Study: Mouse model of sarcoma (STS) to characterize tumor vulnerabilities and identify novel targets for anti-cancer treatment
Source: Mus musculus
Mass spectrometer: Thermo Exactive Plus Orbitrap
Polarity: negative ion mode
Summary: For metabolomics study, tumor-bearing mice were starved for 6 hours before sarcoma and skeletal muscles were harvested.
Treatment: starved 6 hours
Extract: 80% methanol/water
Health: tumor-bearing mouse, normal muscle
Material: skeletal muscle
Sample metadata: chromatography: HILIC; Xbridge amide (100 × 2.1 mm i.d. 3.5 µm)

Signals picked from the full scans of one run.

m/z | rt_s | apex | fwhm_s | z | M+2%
404.258 | 166 | 8.6e4 | 5 | - | -
144.870 | 166 | 6.7e4 | 9 | - | -
522.284 | 166 | 6.7e4 | 9 | 1 | -
442.232 | 166 | 6.6e4 | 5 | - | -
128.892 | 166 | 6.4e4 | 7 | - | -
428.302 | 166 | 4.5e4 | 5 | - | -
619.291 | 166 | 4.3e4 | 7 | - | -
116.072 | 166 | 3.1e4 | 15 | - | -
406.254 | 166 | 2.7e4 | 5 | - | -
578.303 | 168 | 2.5e5 | 8 | 1 | 29
293.034 | 168 | 1.8e5 | 13 | 1 | -
332.059 | 168 | 1.4e5 | 7 | - | -
93.046 | 168 | 1.1e5 | 17 | - | -
602.346 | 168 | 1.1e5 | 8 | - | -
130.889 | 168 | 6.3e4 | 12 | - | -
146.867 | 168 | 5.9e4 | 9 | - | -
96.970 | 168 | 5.1e4 | 8 | - | -
334.056 | 168 | 5.1e4 | 6 | - | -
96.960 | 168 | 4.9e4 | 19 | - | -
168.999 | 168 | 3.5e4 | 7 | - | -
738.348 | 168 | 2.4e4 | 17 | - | -
490.330 | 168 | 2.3e4 | 8 | - | -
190.051 | 168 | 1.5e4 | 7 | - | -
556.319 | 169 | 2.9e5 | 12 | 1 | 31
283.082 | 169 | 1.9e5 | 12 | - | -
223.170 | 169 | 8.2e4 | 7 | - | -
514.306 | 169 | 7.3e4 | 7 | - | -
88.919 | 169 | 3.9e4 | 12 | - | -
142.973 | 169 | 2.9e4 | 9 | - | -
78.959 | 169 | 2.6e4 | 8 | - | -
119.017 | 169 | 1.5e4 | 6 | - | -
198.925 | 169 | 1.1e4 | 7 | - | -
137.036 | 170 | 2.4e5 | 18 | - | -
206.046 | 170 | 3.7e4 | 8 | - | -
393.265 | 170 | 3.3e4 | 18 | - | -
538.351 | 170 | 3.3e4 | 6 | - | -
144.067 | 170 | 3.2e4 | 22 | - | -
182.947 | 170 | 3.0e4 | 10 | - | -
140.002 | 171 | 7.2e4 | 18 | - | -
293.055 | 171 | 5.4e4 | 6 | - | -
115.040 | 171 | 4.1e4 | 22 | - | -
222.012 | 171 | 2.9e4 | 4 | - | -
184.944 | 171 | 1.8e4 | 12 | - | -
525.302 | 171 | 1.5e4 | 8 | - | -
222.044 | 171 | 1.4e4 | 13 | - | -
500.278 | 172 | 3.4e5 | 5 | 1 | -
460.283 | 172 | 2.5e5 | 6 | 1 | -
89.042 | 172 | 1.7e5 | 17 | - | -
579.351 | 172 | 1.3e5 | 12 | - | -
599.321 | 172 | 1.2e5 | 7 | - | -
269.067 | 172 | 1.1e5 | 20 | - | -
115.004 | 172 | 6.7e4 | 7 | - | -
191.083 | 172 | 4.6e4 | 7 | - | -
191.020 | 172 | 4.5e4 | 10 | - | -
325.108 | 172 | 4.4e4 | 8 | - | -
263.059 | 172 | 3.9e4 | 12 | - | -
174.023 | 172 | 3.8e4 | 7 | - | -
159.030 | 172 | 3.6e4 | 14 | - | -
211.001 | 172 | 2.9e4 | 7 | - | -
530.280 | 172 | 2.7e4 | 19 | - | -
229.000 | 172 | 2.4e4 | 7 | - | -
429.241 | 172 | 2.1e4 | 10 | - | -
309.113 | 172 | 1.4e4 | 15 | - | -
199.170 | 174 | 1.7e5 | 7 | - | -
89.005 | 174 | 1.0e5 | 7 | - | -
450.299 | 174 | 6.1e4 | 6 | - | -
148.980 | 174 | 5.8e4 | 11 | - | -
74.033 | 174 | 3.5e4 | 6 | - | -
180.016 | 175 | 5.1e4 | 19 | - | -
506.325 | 175 | 1.9e4 | 13 | - | -
237.002 | 175 | 1.5e4 | 8 | - | -
580.363 | 177 | 3.5e5 | 9 | 1 | -
254.080 | 177 | 3.0e5 | 17 | - | -
134.895 | 177 | 2.6e5 | 20 | - | -
610.375 | 177 | 1.7e5 | 7 | 1 | -
476.278 | 177 | 1.7e5 | 7 | 1 | -
279.057 | 177 | 1.5e5 | 8 | - | -
508.340 | 177 | 1.3e5 | 8 | 1 | -
256.077 | 177 | 1.0e5 | 9 | - | -
568.363 | 177 | 9.4e4 | 6 | - | -
212.024 | 177 | 8.3e4 | 11 | - | -
151.051 | 177 | 7.3e4 | 8 | - | -
220.108 | 177 | 6.0e4 | 8 | - | -
101.024 | 178 | 3.1e5 | 28 | - | -
608.357 | 178 | 2.5e5 | 6 | 1 | -
146.983 | 178 | 1.7e5 | 12 | - | -
89.044 | 178 | 1.1e5 | 11 | - | -
127.040 | 178 | 7.8e4 | 19 | - | -
89.047 | 178 | 7.4e4 | 11 | - | -
500.359 | 178 | 4.6e4 | 6 | - | -
165.041 | 178 | 2.1e4 | 9 | - | -
331.115 | 179 | 1.6e5 | 8 | - | -
297.244 | 179 | 9.8e4 | 6 | - | -
301.104 | 179 | 8.6e4 | 5 | - | -
598.373 | 179 | 7.8e4 | 7 | - | -
171.066 | 179 | 7.6e4 | 7 | - | -
89.012 | 181 | 1.7e5 | 7 | - | -
133.051 | 181 | 5.8e4 | 17 | - | -
89.006 | 182 | 1.8e5 | 7 | - | -
88.969 | 182 | 1.1e5 | 17 | - | -
540.329 | 182 | 2.8e4 | 6 | - | -
101.061 | 183 | 7.4e4 | 23 | - | -
284.267 | 183 | 2.1e4 | 7 | - | -
71.072 | 183 | 1.8e4 | 11 | - | -
784.496 | 184 | 5.2e4 | 17 | - | -
582.343 | 184 | 3.0e4 | 6 | - | -
191.083 | 184 | 2.1e4 | 13 | - | -
552.330 | 184 | 2.1e4 | 12 | - | -
217.012 | 185 | 1.6e5 | 25 | - | -
146.054 | 185 | 9.7e4 | 27 | - | -
307.035 | 185 | 9.2e4 | 17 | - | -
271.228 | 187 | 6.8e4 | 6 | - | -
293.033 | 187 | 5.2e4 | 7 | - | -
474.343 | 187 | 2.5e4 | 5 | - | -
247.014 | 187 | 2.2e4 | 24 | - | -
125.929 | 187 | 2.2e4 | 7 | - | -
89.012 | 189 | 2.1e5 | 19 | - | -
738.349 | 189 | 3.9e4 | 9 | - | -
155.010 | 189 | 2.8e4 | 28 | - | -
217.003 | 189 | 1.9e4 | 6 | - | -
291.057 | 190 | 1.3e5 | 16 | - | -
126.905 | 191 | 9.5e4 | 50 | - | -
187.098 | 191 | 9.5e4 | 14 | - | -
834.510 | 191 | 3.5e4 | 10 | - | -
134.895 | 193 | 1.1e5 | 10 | - | -
256.077 | 193 | 6.5e4 | 10 | - | -
179.056 | 194 | 1.0e5 | 19 | - | -
243.172 | 194 | 5.4e4 | 8 | - | -
88.041 | 195 | 2.1e5 | 25 | - | -
83.014 | 195 | 5.8e4 | 8 | - | -
160.062 | 197 | 2.4e5 | 9 | - | -
437.214 | 197 | 1.5e5 | 9 | - | -
410.131 | 197 | 1.4e5 | 21 | - | -
254.080 | 197 | 1.3e5 | 14 | - | -
330.117 | 197 | 9.0e4 | 10 | - | -
218.114 | 197 | 7.6e4 | 13 | - | -
180.034 | 197 | 7.0e4 | 13 | - | -
185.013 | 197 | 2.1e4 | 13 | - | -
241.181 | 197 | 1.8e4 | 9 | - | -
75.009 | 198 | 1.4e5 | 23 | - | -
227.067 | 198 | 1.3e5 | 13 | - | -
137.987 | 198 | 7.0e4 | 14 | - | -
229.156 | 198 | 6.7e4 | 12 | - | -
88.012 | 198 | 5.2e4 | 13 | - | -
229.000 | 198 | 4.0e4 | 19 | - | -
317.099 | 199 | 9.6e4 | 12 | - | -
72.993 | 199 | 8.1e4 | 31 | - | -
87.010 | 199 | 3.0e4 | 14 | - | -
229.033 | 201 | 3.0e5 | 16 | - | -
117.015 | 201 | 2.1e5 | 7 | - | -
228.000 | 201 | 1.9e5 | 22 | - | -
95.976 | 201 | 1.5e5 | 12 | - | -
174.013 | 201 | 1.0e5 | 13 | - | -
171.066 | 201 | 9.6e4 | 22 | - | -
115.076 | 201 | 7.4e4 | 62 | - | -
810.510 | 201 | 6.3e4 | 12 | - | -
267.072 | 201 | 1.9e4 | 12 | - | -
892.575 | 202 | 2.5e5 | 13 | 1 | 13
866.558 | 202 | 2.5e4 | 12 | - | -
117.015 | 203 | 2.0e5 | 10 | - | -
392.120 | 203 | 1.9e5 | 21 | - | -
167.013 | 203 | 1.3e5 | 33 | - | -
140.002 | 203 | 1.2e5 | 27 | - | -
135.030 | 203 | 7.7e4 | 8 | - | -
115.921 | 203 | 4.1e4 | 16 | - | -
789.580 | 203 | 4.0e4 | 9 | - | -
85.029 | 204 | 2.1e5 | 13 | - | -
89.042 | 204 | 1.2e5 | 8 | - | -
124.988 | 204 | 1.1e5 | 12 | - | -
836.525 | 204 | 9.5e4 | 19 | 1 | -
347.026 | 204 | 6.4e4 | 10 | - | -
760.496 | 204 | 6.2e4 | 10 | - | -
206.046 | 204 | 4.7e4 | 7 | - | -
811.515 | 204 | 1.9e4 | 8 | - | -
239.165 | 204 | 1.9e4 | 6 | - | -
309.047 | 206 | 3.5e5 | 16 | 1 | -
112.988 | 206 | 2.7e5 | 16 | - | -
208.986 | 206 | 1.4e5 | 21 | - | -
210.983 | 206 | 5.4e4 | 16 | - | -
229.997 | 206 | 4.8e4 | 23 | - | -
127.076 | 206 | 3.4e4 | 16 | - | -
117.034 | 206 | 2.8e4 | 5 | - | -
186.046 | 207 | 1.6e5 | 28 | - | -
191.020 | 207 | 1.3e5 | 26 | - | -
144.030 | 207 | 5.8e4 | 16 | - | -
302.052 | 207 | 4.8e4 | 18 | - | -
236.005 | 207 | 2.4e4 | 17 | - | -
201.058 | 207 | 1.5e4 | 8 | - | -
171.028 | 208 | 1.6e5 | 39 | - | -
116.929 | 208 | 8.0e4 | 100 | - | -
159.030 | 208 | 5.3e4 | 27 | - | -
393.123 | 208 | 4.0e4 | 9 | - | -
226.012 | 208 | 3.9e4 | 17 | - | -
103.004 | 208 | 3.7e4 | 33 | - | -
761.499 | 208 | 3.7e4 | 8 | - | -
136.892 | 208 | 3.1e4 | 8 | - | -
115.021 | 208 | 2.8e4 | 5 | - | -
127.003 | 208 | 2.6e4 | 10 | - | -
183.016 | 208 | 2.5e4 | 6 | - | -
682.654 | 208 | 1.0e4 | 10 | - | -
365.037 | 208 | 9.7e3 | 10 | - | -
117.015 | 210 | 1.6e5 | 15 | - | -
83.014 | 210 | 1.1e5 | 16 | - | -
254.015 | 210 | 9.8e4 | 19 | - | -
759.570 | 210 | 6.0e4 | 18 | - | -
217.003 | 210 | 3.6e4 | 14 | - | -
281.099 | 210 | 3.0e4 | 27 | - | -
316.121 | 210 | 2.7e4 | 18 | - | -
285.023 | 210 | 2.2e4 | 6 | - | -
123.020 | 210 | 2.1e4 | 191 | - | -
245.007 | 210 | 2.0e4 | 8 | - | -
862.566 | 211 | 3.3e5 | 23 | - | -
189.058 | 211 | 1.4e5 | 32 | - | -
178.000 | 211 | 4.4e4 | 28 | - | -
201.026 | 211 | 4.4e4 | 11 | - | -
217.033 | 211 | 2.0e4 | 10 | - | -
287.039 | 211 | 6.7e3 | 9 | - | -
203.037 | 212 | 6.1e4 | 23 | - | -
129.056 | 212 | 3.1e4 | 85 | - | -
237.092 | 212 | 3.0e4 | 9 | - | -
132.868 | 212 | 2.0e4 | 41 | - | -
138.020 | 212 | 1.8e4 | 83 | - | -
838.529 | 212 | 1.3e4 | 6 | - | -
812.549 | 215 | 4.0e4 | 16 | 1 | -
760.573 | 215 | 2.5e4 | 18 | - | -
113.036 | 215 | 1.4e4 | 11 | - | -
786.512 | 216 | 3.2e5 | 22 | 1 | 16
212.023 | 216 | 2.7e5 | 11 | 1 | -
88.004 | 216 | 2.4e5 | 6 | - | -
85.030 | 216 | 2.2e5 | 19 | - | -
863.569 | 216 | 2.0e5 | 23 | - | -
146.082 | 216 | 1.6e5 | 14 | - | -
83.014 | 216 | 1.2e5 | 15 | - | -
130.051 | 216 | 1.0e5 | 19 | - | -
273.042 | 216 | 8.8e4 | 14 | - | -
114.936 | 216 | 7.7e4 | 15 | - | -
140.986 | 216 | 4.3e4 | 36 | - | -
219.101 | 216 | 4.1e4 | 10 | - | -
216.088 | 216 | 3.8e4 | 17 | - | -
175.013 | 216 | 3.2e4 | 8 | - | -
158.082 | 216 | 3.1e4 | 15 | - | -
199.022 | 216 | 3.0e4 | 18 | - | -
324.130 | 216 | 2.4e4 | 8 | - | -
268.044 | 216 | 2.3e4 | 13 | - | -
228.205 | 216 | 1.6e4 | 9 | - | -
300.107 | 216 | 1.6e4 | 8 | - | -
132.012 | 216 | 8.2e3 | 11 | - | -
182.032 | 217 | 3.5e5 | 8 | 1 | -
88.041 | 217 | 2.8e5 | 10 | 1 | -
160.062 | 217 | 2.3e5 | 9 | 1 | -
75.009 | 217 | 2.2e5 | 5 | - | -
199.038 | 217 | 1.9e5 | 20 | - | -
116.035 | 217 | 1.6e5 | 11 | 1 | -
309.113 | 217 | 1.5e5 | 9 | 1 | -
328.046 | 217 | 1.3e5 | 9 | 1 | -
147.066 | 217 | 1.2e5 | 11 | - | -
305.045 | 217 | 1.0e5 | 17 | - | -
147.030 | 217 | 8.1e4 | 18 | - | -
287.052 | 217 | 7.0e4 | 9 | - | -
74.025 | 217 | 5.6e4 | 13 | - | -
173.082 | 217 | 4.0e4 | 11 | - | -
747.568 | 217 | 3.7e4 | 22 | 1 | -
224.023 | 217 | 3.6e4 | 8 | - | -
185.022 | 217 | 3.5e4 | 8 | - | -
336.130 | 217 | 3.4e4 | 9 | - | -
185.013 | 217 | 3.3e4 | 8 | - | -
285.062 | 217 | 3.1e4 | 9 | - | -
358.113 | 217 | 2.9e4 | 9 | - | -
144.067 | 217 | 2.5e4 | 8 | - | -
157.051 | 217 | 2.5e4 | 18 | - | -
291.036 | 217 | 2.0e4 | 8 | - | -
215.140 | 217 | 1.9e4 | 14 | - | -
265.120 | 217 | 1.9e4 | 6 | - | -
278.115 | 217 | 1.9e4 | 10 | - | -
71.050 | 217 | 1.9e4 | 4 | - | -
153.992 | 217 | 1.5e4 | 20 | - | -
282.252 | 217 | 1.5e4 | 15 | - | -
102.056 | 217 | 1.3e4 | 35 | - | -
176.057 | 217 | 7.9e3 | 11 | - | -
146.046 | 219 | 3.0e5 | 23 | 1 | 11
112.988 | 219 | 2.2e5 | 14 | - | -
145.014 | 219 | 2.2e5 | 28 | 1 | -
161.046 | 219 | 1.9e5 | 19 | - | -
143.108 | 219 | 1.9e5 | 14 | 1 | -
165.005 | 219 | 1.7e5 | 10 | - | -
217.083 | 219 | 1.2e5 | 13 | 1 | -
290.020 | 219 | 1.2e5 | 9 | - | -
257.028 | 219 | 1.2e5 | 27 | - | -
197.022 | 219 | 1.1e5 | 11 | - | -
231.135 | 219 | 1.1e5 | 13 | 1 | -
187.073 | 219 | 8.6e4 | 11 | - | -
251.104 | 219 | 8.2e4 | 9 | - | -
190.036 | 219 | 8.0e4 | 14 | - | -
139.026 | 219 | 7.7e4 | 9 | - | -
111.020 | 219 | 7.4e4 | 11 | - | -
102.020 | 219 | 7.2e4 | 11 | - | -
113.025 | 219 | 6.9e4 | 40 | - | -
357.090 | 219 | 6.2e4 | 18 | - | -
98.025 | 219 | 6.1e4 | 27 | - | -
124.007 | 219 | 6.0e4 | 81 | - | -
320.063 | 219 | 5.8e4 | 19 | - | -
163.061 | 219 | 5.5e4 | 17 | - | -
247.014 | 219 | 5.2e4 | 11 | - | -
151.985 | 219 | 5.1e4 | 11 | - | -
173.057 | 219 | 4.8e4 | 17 | - | -
221.093 | 219 | 4.7e4 | 9 | - | -
322.115 | 219 | 4.7e4 | 9 | - | -
204.088 | 219 | 4.6e4 | 16 | - | -
159.066 | 219 | 4.1e4 | 13 | - | -
154.017 | 219 | 4.0e4 | 5 | - | -
283.069 | 219 | 3.8e4 | 7 | - | -
315.034 | 219 | 3.4e4 | 11 | - | -
317.099 | 219 | 3.3e4 | 10 | - | -
359.043 | 219 | 3.2e4 | 8 | - | -
152.986 | 219 | 3.0e4 | 10 | - | -
260.023 | 219 | 2.9e4 | 7 | - | -
223.076 | 219 | 2.9e4 | 9 | - | -
221.067 | 219 | 2.8e4 | 7 | - | -
127.004 | 219 | 2.8e4 | 7 | - | -
152.019 | 219 | 2.8e4 | 17 | - | -
165.019 | 219 | 2.7e4 | 20 | - | -
279.036 | 219 | 2.7e4 | 14 | - | -
280.068 | 219 | 2.6e4 | 9 | - | -
257.078 | 219 | 2.5e4 | 10 | - | -
185.057 | 219 | 2.5e4 | 9 | - | -
215.165 | 219 | 2.4e4 | 7 | - | -
246.110 | 219 | 2.2e4 | 9 | - | -
149.987 | 219 | 2.2e4 | 18 | - | -
495.119 | 219 | 2.1e4 | 6 | - | -
79.957 | 219 | 2.0e4 | 22 | - | -
225.088 | 219 | 1.8e4 | 10 | - | -
217.108 | 219 | 1.7e4 | 10 | - | -
132.030 | 219 | 1.6e4 | 11 | - | -
189.004 | 219 | 1.6e4 | 7 | - | -
156.067 | 219 | 1.5e4 | 11 | - | -
255.012 | 219 | 1.5e4 | 11 | - | -
327.057 | 219 | 1.4e4 | 11 | - | -
324.051 | 219 | 9.3e3 | 17 | - | -
235.082 | 219 | 8.0e3 | 8 | - | -
666.473 | 219 | 7.1e3 | 16 | - | -
96.021 | 219 | 7.0e3 | 11 | - | -
201.125 | 220 | 9.4e4 | 15 | - | -
149.046 | 220 | 8.3e4 | 22 | - | -
297.047 | 220 | 6.9e4 | 24 | - | -
342.568 | 220 | 6.6e4 | 18 | 2 | -
289.037 | 220 | 6.3e4 | 14 | - | -
225.055 | 220 | 5.8e4 | 14 | - | -
309.076 | 220 | 5.6e4 | 15 | - | -
107.024 | 220 | 3.8e4 | 17 | - | -
203.067 | 220 | 3.8e4 | 14 | - | -
219.032 | 220 | 3.3e4 | 17 | - | -
126.020 | 220 | 3.0e4 | 33 | - | -
95.952 | 220 | 2.8e4 | 36 | - | -
324.073 | 220 | 2.6e4 | 7 | - | -
245.028 | 220 | 2.6e4 | 15 | - | -
193.037 | 220 | 2.5e4 | 5 | - | -
144.506 | 220 | 2.4e4 | 17 | - | -
272.046 | 220 | 2.4e4 | 6 | - | -
204.009 | 220 | 2.3e4 | 7 | - | -
142.051 | 220 | 2.2e4 | 18 | - | -
187.061 | 220 | 1.8e4 | 8 | - | -
293.081 | 220 | 1.6e4 | 6 | - | -
135.012 | 220 | 1.6e4 | 6 | - | -
158.046 | 220 | 1.6e4 | 15 | - | -
218.067 | 220 | 1.6e4 | 38 | - | -
281.115 | 220 | 1.5e4 | 11 | - | -
173.046 | 220 | 1.5e4 | 15 | - | -
112.040 | 220 | 1.5e4 | 34 | - | -
288.041 | 220 | 1.4e4 | 10 | - | -
289.021 | 220 | 1.3e4 | 5 | - | -
865.545 | 220 | 9.4e3 | 15 | - | -
281.090 | 220 | 8.5e3 | 11 | - | -
864.540 | 220 | 8.5e3 | 8 | - | -
279.135 | 220 | 7.7e3 | 11 | - | -
99.045 | 221 | 4.4e4 | 20 | - | -
117.026 | 221 | 4.0e4 | 20 | - | -
136.033 | 221 | 3.7e4 | 14 | - | -
125.929 | 221 | 3.4e4 | 183 | - | -
115.040 | 221 | 3.2e4 | 197 | - | -
89.034 | 221 | 2.5e4 | 10 | - | -
105.023 | 221 | 2.5e4 | 11 | - | -
244.130 | 221 | 1.9e4 | 14 | - | -
132.067 | 221 | 1.6e4 | 19 | - | -
891.558 | 221 | 1.4e4 | 18 | - | -
82.030 | 221 | 1.3e4 | 13 | - | -
233.078 | 221 | 8.7e3 | 11 | - | -
246.007 | 221 | 7.5e3 | 10 | - | -
117.024 | 222 | 2.4e5 | 13 | - | -
117.025 | 222 | 7.9e4 | 19 | - | -
96.960 | 222 | 6.2e4 | 40 | - | -
175.034 | 222 | 4.2e4 | 15 | - | -
304.034 | 222 | 1.9e4 | 15 | - | -
127.040 | 222 | 1.5e4 | 20 | - | -
896.569 | 222 | 1.4e4 | 15 | - | -
117.929 | 222 | 1.2e4 | 58 | - | -
87.009 | 224 | 3.1e5 | 6 | - | -
117.016 | 224 | 2.2e5 | 13 | - | -
134.047 | 224 | 1.7e5 | 13 | - | -
106.023 | 224 | 1.1e5 | 33 | - | -
155.046 | 224 | 8.3e4 | 17 | - | -
